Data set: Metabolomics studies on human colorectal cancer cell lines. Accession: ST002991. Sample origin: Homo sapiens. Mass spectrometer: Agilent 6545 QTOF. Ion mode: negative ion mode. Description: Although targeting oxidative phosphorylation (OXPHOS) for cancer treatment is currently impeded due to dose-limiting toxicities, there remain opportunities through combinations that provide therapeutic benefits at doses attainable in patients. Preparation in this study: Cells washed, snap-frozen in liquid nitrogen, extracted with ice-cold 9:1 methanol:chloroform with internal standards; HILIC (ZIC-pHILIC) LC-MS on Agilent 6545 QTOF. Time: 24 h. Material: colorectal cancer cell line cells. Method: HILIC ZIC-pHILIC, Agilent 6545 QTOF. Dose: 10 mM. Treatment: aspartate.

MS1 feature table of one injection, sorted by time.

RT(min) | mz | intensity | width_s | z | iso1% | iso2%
8.66 | 544.293 | 2.0e3 | 22 | - | - | -
8.67 | 434.122 | 3.4e3 | 30 | - | - | -
8.70 | 372.098 | 2.9e3 | 112 | - | - | -
8.71 | 339.222 | 2.7e3 | 11 | - | - | -
8.72 | 250.974 | 2.2e3 | 5 | - | - | -
8.73 | 265.148 | 2.8e3 | 50 | - | - | -
8.73 | 498.978 | 2.2e3 | 11 | - | - | -
8.74 | 253.018 | 3.2e3 | 82 | - | - | -
8.75 | 297.153 | 4.5e3 | 195 | - | - | -
8.75 | 188.038 | 4.5e3 | 11 | - | - | -
8.76 | 164.035 | 3.1e3 | 115 | - | - | -
8.79 | 416.112 | 5.0e3 | 9 | - | - | -
8.79 | 326.034 | 3.2e3 | 15 | - | - | -
8.79 | 250.979 | 2.2e3 | 5 | - | - | -
8.79 | 257.924 | 2.1e3 | 5 | - | - | -
8.79 | 437.089 | 2.0e3 | 99 | - | - | -
8.80 | 440.871 | 2.1e3 | 216 | - | - | -
8.82 | 380.999 | 2.0e3 | 60 | - | - | -
8.83 | 245.004 | 3.5e3 | 204 | - | - | -
8.83 | 494.994 | 3.4e3 | 4 | - | - | -
8.85 | 339.221 | 2.9e3 | 16 | - | - | -
8.86 | 188.035 | 4.1e3 | 6 | - | - | -
8.88 | 255.252 | 2.8e3 | 50 | - | - | -
8.88 | 250.976 | 2.6e3 | 10 | - | - | -
8.89 | 347.103 | 3.1e3 | 181 | - | - | -
8.90 | 311.188 | 5.5e3 | 140 | - | - | -
8.90 | 325.204 | 5.4e3 | 59 | - | - | -
8.90 | 251.030 | 2.5e3 | 54 | - | - | -
8.91 | 163.988 | 2.2e3 | 19 | - | - | -
8.92 | 560.900 | 8.0e3 | 28 | - | - | -
8.92 | 436.110 | 4.1e3 | 7 | - | - | -
8.93 | 189.032 | 2.8e3 | 7 | - | - | -
8.94 | 416.111 | 4.5e3 | 5 | - | - | -
8.94 | 81.046 | 1.9e3 | 19 | - | - | -
8.95 | 208.025 | 2.1e3 | 90 | - | - | -
8.97 | 247.457 | 3.4e3 | 7 | - | - | -
8.97 | 544.992 | 3.0e3 | 9 | - | - | -
8.98 | 444.995 | 3.4e3 | 10 | - | - | -
8.98 | 353.100 | 3.0e3 | 47 | - | - | -
8.99 | 480.969 | 2.2e3 | 80 | - | - | -
9.00 | 471.967 | 2.9e3 | 4 | - | - | -
9.01 | 494.993 | 3.5e3 | 17 | - | - | -
9.01 | 87.008 | 3.0e3 | 47 | - | - | -
9.01 | 297.172 | 2.3e3 | 26 | - | - | -
9.02 | 352.097 | 8.7e3 | 7 | - | - | -
9.02 | 120.053 | 5.1e3 | 13 | - | - | -
9.07 | 599.155 | 3.2e3 | 195 | 1 | 52 | -
9.08 | 391.093 | 3.1e3 | 241 | - | - | -
9.08 | 253.018 | 3.0e3 | 16 | - | - | -
9.08 | 331.001 | 2.5e3 | 7 | - | - | -
9.08 | 297.172 | 2.1e3 | 47 | - | - | -
9.09 | 189.035 | 2.5e3 | 6 | - | - | -
9.10 | 220.936 | 2.8e3 | 92 | - | - | -
9.10 | 257.929 | 2.3e3 | 9 | - | - | -
9.11 | 293.197 | 2.5e3 | 36 | - | - | -
9.12 | 416.111 | 5.1e3 | 6 | - | - | -
9.12 | 247.460 | 3.5e3 | 11 | - | - | -
9.12 | 233.039 | 3.4e3 | 154 | - | - | -
9.12 | 471.967 | 3.0e3 | 5 | - | - | -
9.13 | 372.098 | 2.8e3 | 89 | - | - | -
9.13 | 603.986 | 2.7e3 | 6 | - | - | -
9.13 | 94.005 | 2.4e3 | 77 | - | - | -
9.13 | 372.121 | 2.1e3 | 6 | - | - | -
9.15 | 108.020 | 2.6e3 | 83 | - | - | -
9.17 | 437.088 | 2.0e3 | 68 | - | - | -
9.18 | 344.999 | 4.5e3 | 169 | - | - | -
9.21 | 110.976 | 4.0e3 | 18 | - | - | -
9.25 | 195.033 | 5.4e3 | 29 | - | - | -
9.25 | 98.956 | 2.4e3 | 139 | - | - | -
9.26 | 281.002 | 4.3e3 | 67 | - | - | -
9.26 | 265.148 | 2.7e3 | 20 | - | - | -
9.28 | 251.030 | 2.1e3 | 10 | - | - | -
9.29 | 120.053 | 5.2e3 | 17 | - | - | -
9.29 | 253.018 | 2.9e3 | 64 | - | - | -
9.30 | 88.052 | 5.9e3 | 52 | - | - | -
9.31 | 138.019 | 2.6e3 | 78 | - | - | -
9.31 | 195.050 | 2.4e3 | 14 | - | - | -
9.33 | 400.055 | 7.8e3 | 31 | - | - | -
9.33 | 544.294 | 4.0e3 | 25 | 1 | 29 | -
9.33 | 459.195 | 2.2e3 | 18 | - | - | -
9.33 | 256.059 | 2.2e3 | 8 | - | - | -
9.33 | 594.989 | 2.0e3 | 9 | - | - | -
9.33 | 498.976 | 1.9e3 | 7 | - | - | -
9.34 | 530.306 | 2.0e3 | 4 | - | - | -
9.34 | 324.078 | 1.9e3 | 24 | - | - | -
9.34 | 456.259 | 1.9e3 | 14 | - | - | -
9.35 | 321.102 | 3.8e3 | 39 | - | - | -
9.35 | 282.102 | 3.4e3 | 28 | - | - | -
9.35 | 244.118 | 2.5e3 | 29 | - | - | -
9.36 | 103.999 | 8.6e3 | 48 | - | - | -
9.36 | 445.200 | 5.5e3 | 20 | - | - | -
9.36 | 104.011 | 4.1e3 | 65 | - | - | -
9.36 | 571.186 | 3.9e3 | 30 | - | - | -
9.36 | 220.126 | 2.8e3 | 26 | - | - | -
9.38 | 146.096 | 6.5e3 | 31 | - | - | -
9.38 | 240.085 | 6.3e3 | 30 | - | - | -
9.38 | 416.111 | 5.4e3 | 9 | - | - | -
9.38 | 244.099 | 4.2e3 | 27 | - | - | -
9.38 | 240.103 | 3.7e3 | 29 | - | - | -
9.39 | 392.067 | 7.7e3 | 36 | 1 | 22 | -
9.39 | 321.080 | 7.1e3 | 33 | - | - | -
9.39 | 530.279 | 3.6e3 | 27 | - | - | -
9.39 | 399.058 | 2.8e3 | 24 | - | - | -
9.39 | 419.079 | 2.3e3 | 124 | - | - | -
9.41 | 212.100 | 4.2e3 | 24 | - | - | -
9.41 | 226.089 | 2.4e3 | 36 | - | - | -
9.41 | 262.988 | 2.2e3 | 114 | - | - | -
9.42 | 326.035 | 3.1e3 | 5 | - | - | -
9.42 | 144.030 | 2.6e3 | 31 | - | - | -
9.42 | 112.028 | 2.5e3 | 89 | - | - | -
9.42 | 250.977 | 2.3e3 | 30 | - | - | -
9.42 | 558.310 | 2.1e3 | 31 | - | - | -
9.43 | 220.108 | 5.4e3 | 30 | - | - | -
9.43 | 392.091 | 4.4e3 | 35 | - | - | -
9.43 | 456.234 | 3.1e3 | 32 | - | - | -
9.45 | 400.077 | 4.0e3 | 20 | - | - | -
9.45 | 262.067 | 3.6e3 | 24 | - | - | -
9.45 | 255.087 | 2.9e3 | 26 | - | - | -
9.45 | 138.001 | 2.4e3 | 41 | - | - | -
9.45 | 430.971 | 2.1e3 | 7 | - | - | -
9.46 | 323.101 | 2.9e3 | 32 | - | - | -
9.46 | 133.992 | 2.4e3 | 138 | - | - | -
9.46 | 401.056 | 2.3e3 | 30 | - | - | -
9.46 | 139.999 | 2.3e3 | 183 | - | - | -
9.46 | 199.006 | 2.2e3 | 37 | - | - | -
9.46 | 530.304 | 2.1e3 | 4 | - | - | -
9.47 | 265.150 | 2.3e3 | 6 | - | - | -
9.48 | 418.098 | 5.1e3 | 5 | - | - | -
9.48 | 167.107 | 4.1e3 | 27 | - | - | -
9.48 | 167.124 | 2.4e3 | 26 | - | - | -
9.50 | 394.998 | 4.8e3 | 26 | - | - | -
9.51 | 195.005 | 2.2e3 | 145 | - | - | -
9.52 | 84.021 | 3.0e3 | 34 | - | - | -
9.52 | 295.002 | 3.0e3 | 135 | - | - | -
9.52 | 471.966 | 2.7e3 | 18 | - | - | -
9.54 | 250.976 | 2.4e3 | 4 | - | - | -
9.54 | 265.148 | 2.1e3 | 76 | - | - | -
9.55 | 344.059 | 2.1e3 | 7 | - | - | -
9.56 | 344.052 | 2.6e3 | 13 | - | - | -
9.56 | 81.046 | 2.2e3 | 72 | - | - | -
9.57 | 189.032 | 3.4e3 | 11 | - | - | -
9.60 | 399.058 | 2.0e3 | 5 | - | - | -
9.62 | 581.959 | 2.7e3 | 289 | - | - | -
9.62 | 250.977 | 2.4e3 | 11 | - | - | -
9.62 | 293.197 | 2.3e3 | 18 | - | - | -
9.63 | 326.030 | 3.5e3 | 16 | - | - | -
9.63 | 488.962 | 2.3e3 | 64 | - | - | -
9.64 | 594.989 | 2.0e3 | 11 | - | - | -
9.65 | 247.462 | 3.3e3 | 5 | - | - | -
9.65 | 436.111 | 3.3e3 | 11 | - | - | -
9.65 | 434.124 | 2.6e3 | 5 | - | - | -
9.65 | 251.030 | 2.5e3 | 53 | - | - | -
9.65 | 339.221 | 2.4e3 | 23 | - | - | -
9.66 | 344.063 | 2.0e3 | 7 | - | - | -
9.68 | 164.002 | 7.4e3 | 29 | - | - | -
9.68 | 164.034 | 3.3e3 | 49 | - | - | -
9.69 | 494.995 | 3.4e3 | 14 | - | - | -
9.70 | 498.979 | 2.3e3 | 26 | - | - | -
9.71 | 526.040 | 2.1e3 | 52 | - | - | -
9.72 | 247.452 | 3.3e3 | 16 | - | - | -
9.73 | 166.070 | 2.6e3 | 126 | - | - | -
9.74 | 352.098 | 9.0e3 | 34 | - | - | -
9.74 | 82.966 | 5.5e3 | 21 | - | - | -
9.74 | 444.995 | 4.0e3 | 39 | - | - | -
9.74 | 326.035 | 2.9e3 | 6 | - | - | -
9.77 | 84.952 | 4.3e3 | 19 | - | - | -
9.77 | 84.963 | 2.3e3 | 24 | - | - | -
9.78 | 603.988 | 3.2e3 | 29 | - | - | -
9.78 | 434.123 | 2.3e3 | 39 | - | - | -
9.82 | 242.961 | 2.0e3 | 35 | - | - | -
9.83 | 293.197 | 2.3e3 | 9 | - | - | -
9.84 | 594.989 | 2.0e3 | 8 | - | - | -
9.87 | 120.053 | 4.7e3 | 8 | - | - | -
9.87 | 325.205 | 4.3e3 | 42 | - | - | -
9.87 | 189.032 | 3.0e3 | 19 | - | - | -
9.88 | 394.998 | 4.8e3 | 5 | - | - | -
9.89 | 139.014 | 2.3e3 | 24 | - | - | -
9.89 | 191.017 | 2.3e3 | 58 | - | - | -
9.90 | 331.001 | 2.9e3 | 39 | - | - | -
9.90 | 235.026 | 2.3e3 | 31 | - | - | -
9.91 | 168.018 | 3.7e3 | 10 | - | - | -
9.91 | 255.252 | 2.4e3 | 65 | - | - | -
9.95 | 130.065 | 7.5e3 | 26 | - | - | -
9.95 | 326.030 | 4.3e3 | 47 | - | - | -
9.95 | 257.930 | 2.0e3 | 6 | - | - | -
9.97 | 138.019 | 2.1e3 | 28 | - | - | -
9.99 | 167.021 | 6.1e3 | 25 | - | - | -
9.99 | 938.004 | 3.6e3 | 743 | - | - | -
9.99 | 344.041 | 2.9e3 | 34 | - | - | -
9.99 | 208.025 | 2.1e3 | 53 | - | - | -
9.99 | 438.965 | 2.1e3 | 56 | - | - | -
10.01 | 339.981 | 2.1e3 | 26 | - | - | -
10.01 | 238.146 | 1.9e3 | 13 | - | - | -
10.03 | 120.053 | 5.3e3 | 11 | - | - | -
10.03 | 168.015 | 5.0e3 | 24 | - | - | -
10.03 | 480.969 | 2.0e3 | 107 | - | - | -
10.04 | 79.958 | 5.1e3 | 33 | - | - | -
10.04 | 418.100 | 4.2e3 | 8 | - | - | -
10.05 | 603.987 | 2.6e3 | 7 | - | - | -
10.06 | 283.283 | 2.4e3 | 72 | - | - | -
10.07 | 444.996 | 3.4e3 | 11 | - | - | -
10.08 | 79.969 | 2.4e3 | 34 | - | - | -
10.09 | 232.925 | 2.4e3 | 49 | - | - | -
10.09 | 326.051 | 2.3e3 | 47 | - | - | -
10.13 | 181.067 | 6.3e3 | 24 | - | - | -
10.14 | 381.000 | 2.3e3 | 31 | - | - | -
10.14 | 94.005 | 2.0e3 | 50 | - | - | -
10.15 | 144.063 | 2.0e3 | 9 | - | - | -
10.16 | 258.940 | 3.6e3 | 101 | - | - | -
10.16 | 436.110 | 3.2e3 | 17 | - | - | -
10.16 | 247.449 | 3.1e3 | 4 | - | - | -
10.16 | 257.924 | 2.1e3 | 14 | - | - | -
10.17 | 344.045 | 2.3e3 | 3 | - | - | -
10.17 | 168.030 | 2.2e3 | 10 | - | - | -
10.17 | 250.976 | 2.1e3 | 7 | - | - | -
10.18 | 190.072 | 5.8e3 | 24 | - | - | -
10.18 | 190.088 | 3.2e3 | 28 | - | - | -
10.18 | 96.981 | 2.0e3 | 5 | - | - | -
10.19 | 416.111 | 4.9e3 | 7 | - | - | -
10.19 | 251.058 | 3.2e3 | 24 | - | - | -
10.19 | 471.967 | 2.5e3 | 14 | - | - | -
10.21 | 430.973 | 2.5e3 | 76 | - | - | -
10.23 | 251.079 | 2.0e3 | 15 | - | - | -
10.24 | 298.913 | 3.0e3 | 162 | - | - | -
10.26 | 61.003 | 2.3e3 | 35 | - | - | -
10.28 | 189.032 | 3.0e3 | 16 | - | - | -
10.28 | 242.961 | 2.0e3 | 94 | - | - | -
10.31 | 196.045 | 2.8e3 | 24 | - | - | -
10.31 | 1007.001 | 2.0e3 | 254 | - | - | -
10.32 | 196.028 | 6.0e3 | 19 | - | - | -
10.32 | 247.453 | 3.1e3 | 7 | - | - | -
10.32 | 253.018 | 2.9e3 | 11 | - | - | -
10.34 | 281.003 | 4.8e3 | 90 | - | - | -
10.34 | 297.173 | 2.1e3 | 29 | - | - | -
10.36 | 444.996 | 3.4e3 | 19 | - | - | -
10.36 | 339.220 | 2.5e3 | 45 | - | - | -
10.36 | 255.252 | 2.2e3 | 63 | - | - | -
10.36 | 326.051 | 2.2e3 | 19 | - | - | -
10.39 | 173.093 | 2.3e3 | 19 | - | - | -
10.39 | 138.000 | 2.2e3 | 11 | - | - | -
10.41 | 471.966 | 2.3e3 | 5 | - | - | -
10.43 | 388.969 | 2.5e3 | 72 | - | - | -
10.44 | 1005.009 | 2.0e3 | 100 | - | - | -
10.46 | 418.099 | 4.5e3 | 13 | - | - | -
10.46 | 297.152 | 3.5e3 | 41 | - | - | -
10.46 | 108.020 | 2.0e3 | 68 | - | - | -
10.48 | 240.161 | 1.9e3 | 44 | - | - | -
10.51 | 112.028 | 2.2e3 | 16 | - | - | -
10.53 | 189.036 | 2.7e3 | 5 | - | - | -
10.55 | 325.205 | 4.1e3 | 29 | - | - | -
10.55 | 344.041 | 3.1e3 | 72 | - | - | -
10.55 | 331.001 | 2.8e3 | 22 | - | - | -
10.57 | 394.998 | 5.3e3 | 47 | - | - | -
10.58 | 329.115 | 2.4e3 | 283 | - | - | -
10.58 | 174.956 | 2.0e3 | 60 | - | - | -
10.58 | 594.991 | 2.0e3 | 5 | - | - | -
10.59 | 342.025 | 4.2e3 | 75 | - | - | -
10.61 | 352.098 | 9.2e3 | 11 | - | - | -
10.61 | 336.897 | 3.4e3 | 218 | - | - | -
10.61 | 471.967 | 2.0e3 | 9 | - | - | -
10.63 | 306.077 | 2.3e3 | 9 | - | - | -
10.65 | 411.089 | 2.3e3 | 72 | - | - | -
10.66 | 280.983 | 8.5e3 | 291 | - | - | -
10.67 | 306.058 | 4.2e3 | 25 | - | - | -
10.68 | 247.447 | 3.1e3 | 5 | - | - | -
10.68 | 293.197 | 2.6e3 | 87 | - | - | -
10.69 | 342.047 | 2.0e3 | 7 | - | - | -
10.70 | 111.020 | 5.6e3 | 22 | - | - | -
10.71 | 111.033 | 2.9e3 | 21 | - | - | -
10.72 | 120.053 | 5.2e3 | 22 | - | - | -
10.75 | 188.052 | 2.8e3 | 124 | - | - | -
10.75 | 334.026 | 2.3e3 | 23 | - | - | -
10.76 | 188.035 | 5.6e3 | 128 | - | - | -
10.76 | 603.987 | 2.6e3 | 5 | - | - | -
10.76 | 60.019 | 2.2e3 | 39 | - | - | -
10.77 | 344.097 | 3.1e3 | 25 | - | - | -
10.78 | 247.449 | 3.0e3 | 6 | - | - | -
10.80 | 98.025 | 3.5e3 | 24 | - | - | -
10.80 | 253.018 | 2.4e3 | 44 | - | - | -
10.80 | 326.051 | 2.1e3 | 24 | - | - | -
10.80 | 594.990 | 2.0e3 | 7 | - | - | -
10.81 | 494.994 | 3.2e3 | 5 | - | - | -
10.81 | 84.009 | 2.0e3 | 30 | - | - | -
10.83 | 96.978 | 3.2e3 | 88 | - | - | -
10.83 | 436.109 | 2.4e3 | 13 | - | - | -
10.83 | 344.121 | 2.4e3 | 12 | - | - | -
10.84 | 306.077 | 1.9e3 | 20 | - | - | -
10.85 | 74.025 | 3.7e3 | 24 | - | - | -
10.85 | 326.032 | 3.5e3 | 27 | - | - | -
10.85 | 161.080 | 2.3e3 | 16 | - | - | -
10.86 | 92.025 | 2.2e3 | 12 | - | - | -
10.87 | 116.035 | 6.0e3 | 24 | - | - | -
10.87 | 116.048 | 2.7e3 | 26 | - | - | -
10.88 | 444.996 | 3.4e3 | 3 | - | - | -
10.88 | 603.986 | 2.6e3 | 5 | - | - | -
10.88 | 74.036 | 2.2e3 | 28 | - | - | -
10.88 | 430.978 | 2.0e3 | 9 | - | - | -
10.89 | 435.106 | 7.5e3 | 7 | - | - | -
10.89 | 199.036 | 2.1e3 | 18 | - | - | -
10.90 | 120.053 | 5.5e3 | 11 | - | - | -
10.92 | 270.995 | 2.9e3 | 10 | - | - | -
10.93 | 112.028 | 2.8e3 | 55 | - | - | -
10.94 | 192.998 | 3.4e3 | 20 | - | - | -
10.94 | 331.001 | 3.1e3 | 36 | - | - | -
10.96 | 339.038 | 2.6e3 | 23 | - | - | -
10.96 | 289.005 | 2.4e3 | 14 | - | - | -
10.97 | 288.986 | 3.8e3 | 28 | - | - | -
10.97 | 115.034 | 2.8e3 | 18 | - | - | -
10.97 | 250.977 | 2.4e3 | 37 | - | - | -
10.98 | 147.045 | 7.4e3 | 24 | - | - | -
10.98 | 270.975 | 6.9e3 | 24 | - | - | -
10.98 | 352.133 | 3.6e3 | 22 | - | - | -
10.98 | 544.992 | 2.7e3 | 9 | - | - | -
10.99 | 357.931 | 2.3e3 | 107 | - | - | -
11.01 | 352.097 | 6.6e3 | 10 | - | - | -
11.01 | 344.999 | 4.1e3 | 16 | - | - | -
11.01 | 204.082 | 2.9e3 | 24 | - | - | -
11.01 | 248.053 | 2.5e3 | 12 | - | - | -
11.02 | 188.041 | 5.1e3 | 16 | - | - | -
11.03 | 351.154 | 7.3e3 | 18 | 1 | 28 | -
11.03 | 186.062 | 6.0e3 | 11 | - | - | -
11.03 | 115.020 | 5.0e3 | 20 | - | - | -
11.03 | 445.979 | 2.2e3 | 34 | - | - | -
11.03 | 373.104 | 2.0e3 | 11 | - | - | -
11.04 | 135.031 | 8.9e3 | 20 | - | - | -
11.04 | 418.099 | 4.5e3 | 7 | - | - | -
11.04 | 221.013 | 2.4e3 | 12 | - | - | -
11.06 | 138.019 | 2.0e3 | 27 | - | - | -
11.07 | 338.058 | 4.8e3 | 26 | 1 | 26 | -
11.08 | 135.045 | 4.7e3 | 20 | - | - | -
11.08 | 147.060 | 3.4e3 | 24 | - | - | -
11.10 | 603.987 | 2.8e3 | 13 | - | - | -
11.12 | 562.900 | 3.4e3 | 14 | - | - | -
11.13 | 435.106 | 7.2e3 | 13 | - | - | -
11.13 | 146.061 | 4.7e3 | 22 | - | - | -
11.13 | 419.079 | 2.1e3 | 87 | - | - | -
11.14 | 204.064 | 5.1e3 | 28 | - | - | -
11.16 | 120.053 | 5.5e3 | 7 | - | - | -
11.17 | 223.039 | 2.3e3 | 20 | - | - | -
11.19 | 594.989 | 2.0e3 | 14 | - | - | -
11.19 | 248.053 | 2.0e3 | 7 | - | - | -
11.20 | 325.204 | 3.0e3 | 26 | - | - | -
11.21 | 416.111 | 3.8e3 | 13 | - | - | -
11.22 | 326.050 | 2.1e3 | 18 | - | - | -
11.22 | 235.028 | 2.0e3 | 11 | - | - | -
11.26 | 197.958 | 2.1e3 | 105 | - | - | -
11.29 | 352.098 | 6.2e3 | 9 | - | - | -
11.30 | 191.017 | 2.3e3 | 66 | - | - | -
11.31 | 250.978 | 2.3e3 | 17 | - | - | -
11.31 | 283.283 | 2.2e3 | 30 | - | - | -
11.34 | 494.994 | 2.9e3 | 5 | - | - | -
11.37 | 603.988 | 2.7e3 | 5 | - | - | -
11.38 | 430.972 | 2.7e3 | 71 | - | - | -
11.39 | 247.456 | 3.0e3 | 12 | - | - | -
11.40 | 435.106 | 5.5e3 | 8 | - | - | -
11.40 | 102.031 | 3.3e3 | 18 | - | - | -
11.40 | 132.938 | 2.4e3 | 62 | - | - | -
11.42 | 146.980 | 3.9e3 | 30 | - | - | -
11.42 | 174.016 | 3.7e3 | 21 | - | - | -
11.42 | 313.952 | 2.3e3 | 24 | - | - | -
11.43 | 146.966 | 8.2e3 | 28 | - | - | -
11.43 | 313.930 | 3.9e3 | 33 | - | - | -
11.45 | 191.018 | 1.9e3 | 14 | - | - | -
11.47 | 188.956 | 2.3e3 | 48 | - | - | -
11.47 | 295.002 | 2.2e3 | 14 | - | - | -
11.48 | 544.992 | 2.5e3 | 5 | - | - | -
11.49 | 416.111 | 3.0e3 | 7 | - | - | -
11.49 | 235.035 | 2.4e3 | 16 | - | - | -
11.50 | 444.997 | 3.2e3 | 5 | - | - | -
11.50 | 189.033 | 2.6e3 | 28 | - | - | -
11.52 | 235.972 | 3.1e3 | 57 | - | - | -
11.55 | 394.998 | 4.0e3 | 5 | - | - | -
11.55 | 198.971 | 2.7e3 | 93 | - | - | -
11.55 | 116.035 | 2.2e3 | 20 | - | - | -
11.55 | 250.976 | 2.2e3 | 15 | - | - | -
11.56 | 79.958 | 2.0e3 | 49 | - | - | -
11.57 | 247.458 | 2.6e3 | 5 | - | - | -
11.58 | 152.017 | 3.2e3 | 24 | - | - | -
11.59 | 152.002 | 6.5e3 | 24 | - | - | -
11.59 | 435.107 | 5.3e3 | 5 | - | - | -
11.63 | 380.998 | 2.1e3 | 29 | - | - | -
11.65 | 247.452 | 2.6e3 | 6 | - | - | -
11.67 | 494.994 | 3.1e3 | 12 | - | - | -
11.67 | 257.925 | 2.0e3 | 14 | - | - | -
11.69 | 394.998 | 5.0e3 | 29 | - | - | -
11.69 | 311.189 | 2.2e3 | 12 | - | - | -
11.70 | 331.001 | 3.1e3 | 44 | - | - | -
11.73 | 283.163 | 3.1e3 | 18 | - | - | -
11.74 | 217.100 | 6.0e3 | 20 | - | - | -
11.77 | 444.995 | 3.4e3 | 3 | - | - | -
11.81 | 189.076 | 2.3e3 | 22 | - | - | -
11.83 | 544.993 | 2.9e3 | 8 | - | - | -
11.83 | 135.104 | 2.7e3 | 18 | - | - | -
11.84 | 281.111 | 7.1e3 | 22 | 1 | 18 | -
11.84 | 287.132 | 2.2e3 | 22 | - | - | -
11.84 | 289.183 | 2.1e3 | 20 | - | - | -
11.84 | 250.976 | 2.1e3 | 26 | - | - | -
11.85 | 111.032 | 6.3e3 | 23 | - | - | -
11.85 | 435.105 | 4.4e3 | 4 | - | - | -
11.85 | 438.965 | 2.1e3 | 137 | - | - | -
